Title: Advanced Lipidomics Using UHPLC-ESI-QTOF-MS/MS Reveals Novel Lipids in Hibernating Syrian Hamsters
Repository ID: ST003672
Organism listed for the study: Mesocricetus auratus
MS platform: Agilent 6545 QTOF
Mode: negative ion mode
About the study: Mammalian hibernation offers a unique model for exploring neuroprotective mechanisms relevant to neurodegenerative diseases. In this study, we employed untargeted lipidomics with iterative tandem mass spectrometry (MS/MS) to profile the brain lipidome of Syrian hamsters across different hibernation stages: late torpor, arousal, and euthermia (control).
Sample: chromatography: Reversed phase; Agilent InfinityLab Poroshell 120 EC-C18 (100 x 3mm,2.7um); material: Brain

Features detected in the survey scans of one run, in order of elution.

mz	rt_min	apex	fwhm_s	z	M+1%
379.248	0.95	1.6e3	9	1	31
506.253	0.95	1.3e3	7	-	-
359.242	0.95	8.6e2	14	-	-
441.249	0.95	8.2e2	10	-	-
61.989	0.97	2.5e3	8	-	-
241.180	0.97	1.4e3	8	-	-
271.190	0.97	6.0e2	6	-	-
339.253	0.99	3.7e3	6	1	27
291.197	0.99	3.7e3	7	1	17
341.269	0.99	3.5e3	4	1	15
277.182	0.99	3.5e3	4	-	-
297.206	0.99	3.3e3	9	-	-
357.264	0.99	3.1e3	6	1	13
536.299	0.99	2.8e3	4	1	52
355.248	0.99	2.7e3	11	1	22
357.226	0.99	2.1e3	8	-	-
522.283	0.99	2.1e3	4	-	-
255.196	0.99	1.9e3	5	-	-
552.294	0.99	1.9e3	4	1	41
538.279	0.99	1.9e3	3	-	-
315.216	0.99	1.9e3	11	-	-
387.238	0.99	1.8e3	5	-	-
397.260	0.99	1.7e3	4	-	-
371.243	0.99	1.6e3	13	1	39
341.232	0.99	1.6e3	6	1	29
385.259	0.99	1.5e3	7	-	-
249.149	0.99	1.4e3	6	-	-
383.243	0.99	1.4e3	5	-	-
373.259	0.99	1.3e3	8	-	-
425.253	0.99	1.2e3	5	-	-
534.284	0.99	1.1e3	9	-	-
305.214	0.99	1.1e3	9	-	-
421.258	0.99	1.0e3	5	-	-
439.270	0.99	9.5e2	7	-	-
401.250	0.99	9.1e2	5	-	-
343.248	0.99	9.0e2	5	-	-
361.236	0.99	8.8e2	5	-	-
443.266	0.99	8.7e2	9	-	-
300.225	0.99	8.5e2	11	-	-
482.257	0.99	8.4e2	8	-	-
